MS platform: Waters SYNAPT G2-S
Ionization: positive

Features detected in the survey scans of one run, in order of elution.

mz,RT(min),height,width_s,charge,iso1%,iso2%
363.252,10.23,5.6e2,37,-,-,-
149.023,10.23,4.1e2,57,-,-,-
153.068,10.23,4.0e2,28,-,-,-
427.339,10.28,3.5e3,24,-,-,-
471.367,10.28,3.1e3,20,-,-,-
495.339,10.28,2.5e3,17,-,-,-
284.295,10.28,1.6e3,17,-,-,-
220.112,10.28,7.2e2,57,-,-,-
193.132,10.28,5.4e2,161,-,-,-
152.083,10.28,3.4e2,41,-,-,-
164.108,10.28,3.4e2,32,-,-,-
621.271,10.28,3.3e2,28,-,-,-
521.378,10.28,2.6e2,40,-,-,-
565.386,10.36,1.9e3,13,-,-,-
337.104,10.36,1.2e3,255,1,26,-
719.518,10.36,7.4e2,44,1,34,-
268.850,10.36,6.1e2,118,-,-,-
333.094,10.36,5.7e2,223,-,-,-
320.864,10.36,5.1e2,85,-,-,-
270.978,10.36,4.9e2,149,-,-,-
329.192,10.36,4.6e2,77,-,-,-
229.105,10.36,4.3e2,80,-,-,-
259.117,10.36,4.3e2,48,-,-,-
577.246,10.36,4.1e2,73,-,-,-
305.156,10.36,4.0e2,77,-,-,-
262.181,10.36,3.6e2,73,-,-,-
258.138,10.36,3.5e2,41,-,-,-
114.092,10.36,3.1e2,61,-,-,-
349.271,10.42,1.4e3,17,-,-,-
245.136,10.42,6.9e2,77,-,-,-
650.848,10.42,6.8e2,142,-,-,-
377.120,10.42,5.5e2,64,-,-,-
231.124,10.42,5.0e2,48,-,-,-
359.204,10.42,4.8e2,45,-,-,-
540.800,10.42,3.3e2,45,-,-,-
261.148,10.42,3.3e2,45,-,-,-
709.323,10.42,2.9e2,45,-,-,-
299.108,10.42,2.7e2,48,-,-,-
236.168,10.50,8.9e2,167,-,-,-
634.870,10.50,5.2e2,48,-,-,-
734.809,10.50,5.0e2,52,-,-,-
684.201,10.50,4.8e2,101,-,-,-
255.118,10.50,4.8e2,32,-,-,-
624.843,10.50,3.7e2,33,-,-,-
308.207,10.50,3.3e2,45,-,-,-
174.103,10.50,3.3e2,28,-,-,-
124.924,10.50,3.1e2,24,-,-,-
642.821,10.50,3.0e2,61,-,-,-
148.113,10.50,3.0e2,127,-,-,-
265.142,10.50,2.7e2,33,-,-,-
524.357,10.56,2.8e3,17,-,-,-
705.507,10.56,1.2e3,33,-,-,-
233.078,10.56,1.1e3,48,-,-,-
719.528,10.56,7.7e2,70,1,33,-
846.694,10.56,4.6e2,52,-,-,-
375.250,10.56,3.8e2,65,-,-,-
179.119,10.56,3.5e2,24,-,-,-
163.124,10.56,2.9e2,80,-,-,-
677.482,10.56,2.9e2,37,-,-,-
829.724,10.56,2.9e2,20,-,-,-
354.893,10.56,2.9e2,28,-,-,-
165.138,10.56,2.5e2,37,-,-,-
261.131,10.62,1.3e3,231,-,-,-
780.146,10.62,1.0e3,37,1,78,-
343.132,10.62,5.6e2,32,-,-,-
191.129,10.62,4.3e2,153,-,-,-
118.066,10.62,4.0e2,125,-,-,-
260.896,10.62,3.0e2,48,-,-,-
609.262,10.62,2.3e2,25,-,-,-
429.239,10.70,4.1e3,28,1,26,-
779.149,10.70,1.0e3,48,-,-,-
758.220,10.70,8.4e2,24,-,-,-
427.210,10.70,5.4e2,32,-,-,-
161.108,10.70,5.3e2,110,-,-,-
488.873,10.70,3.4e2,72,-,-,-
692.834,10.70,3.1e2,65,-,-,-
611.181,10.70,3.1e2,32,-,-,-
588.806,10.70,3.0e2,28,-,-,-
740.755,10.70,2.8e2,32,-,-,-
553.380,10.76,2.7e3,17,-,-,-
213.111,10.76,1.4e3,247,-,-,-
561.365,10.76,6.8e2,28,-,-,-
313.163,10.76,5.9e2,65,-,-,-
318.124,10.76,5.0e2,191,-,-,-
761.566,10.76,3.9e2,82,-,-,-
443.334,10.76,3.4e2,35,-,-,-
279.193,10.76,3.3e2,48,-,-,-
443.185,10.76,3.0e2,28,-,-,-
177.139,10.76,2.9e2,32,-,-,-
171.150,10.84,1.9e3,255,-,-,-
302.078,10.84,4.5e2,110,-,-,-
612.180,10.84,4.0e2,45,-,-,-
429.315,10.84,3.8e2,65,-,-,-
280.096,10.84,3.5e2,33,-,-,-
808.737,10.84,2.5e2,48,-,-,-
175.099,10.84,2.2e2,35,-,-,-
780.153,10.89,6.6e2,48,-,-,-
759.219,10.89,4.5e2,40,-,-,-
350.266,10.89,4.2e2,21,-,-,-
831.679,10.89,4.2e2,68,-,-,-
